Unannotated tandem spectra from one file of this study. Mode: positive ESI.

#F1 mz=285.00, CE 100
m/z|Intensity
89.038|0.03
90.046|0.04
124.015|0.04
153.018|1.00
154.021|0.06
203.034|0.03
213.055|0.06
241.050|0.07
242.057|0.48
243.061|0.06

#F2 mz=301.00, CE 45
m/z|Intensity
286.047|1.00
287.050|0.02

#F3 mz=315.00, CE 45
m/z|Intensity
97.028|0.13
136.062|1.00
137.065|0.04
143.016|0.02
161.027|0.03
179.037|0.06
296.081|0.61
297.085|0.07

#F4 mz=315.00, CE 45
m/z|Intensity
300.063|1.00
301.066|0.07

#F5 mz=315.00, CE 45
m/z|Intensity
254.057|0.03
270.052|0.02
271.060|0.17
282.052|0.03
299.055|0.87
300.063|1.00
301.066|0.05

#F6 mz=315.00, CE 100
m/z|Intensity
82.040|0.03
86.990|0.02
92.024|0.10
94.040|0.04
97.028|0.19
103.021|0.02
108.043|0.04
109.051|0.11
119.035|0.71
120.038|0.04
136.062|1.00
137.046|0.31
137.065|0.05
148.062|0.13

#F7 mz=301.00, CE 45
m/z|Intensity
257.044|0.13
272.068|1.00
273.071|0.16
285.039|0.10
286.047|0.04

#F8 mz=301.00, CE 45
m/z|Intensity
286.047|1.00
287.051|0.02

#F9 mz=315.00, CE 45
m/z|Intensity
97.028|0.13
136.062|1.00
137.065|0.04
143.016|0.03
161.027|0.03
179.038|0.06
248.078|0.02
296.081|0.62
297.085|0.06

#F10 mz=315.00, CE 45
m/z|Intensity
300.063|1.00
301.066|0.05

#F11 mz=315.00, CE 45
m/z|Intensity
254.057|0.03
270.052|0.02
271.060|0.17
282.052|0.03
299.055|0.87
300.062|1.00
301.066|0.05

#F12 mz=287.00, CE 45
m/z|Intensity
121.029|0.02
136.016|0.04
184.052|0.02
188.047|0.10
212.047|0.08
213.055|0.06
216.042|0.02
229.050|0.05
230.058|0.02
240.042|0.12
241.051|0.05
257.045|0.09
258.053|1.00
259.056|0.14
269.045|0.05
285.040|0.18
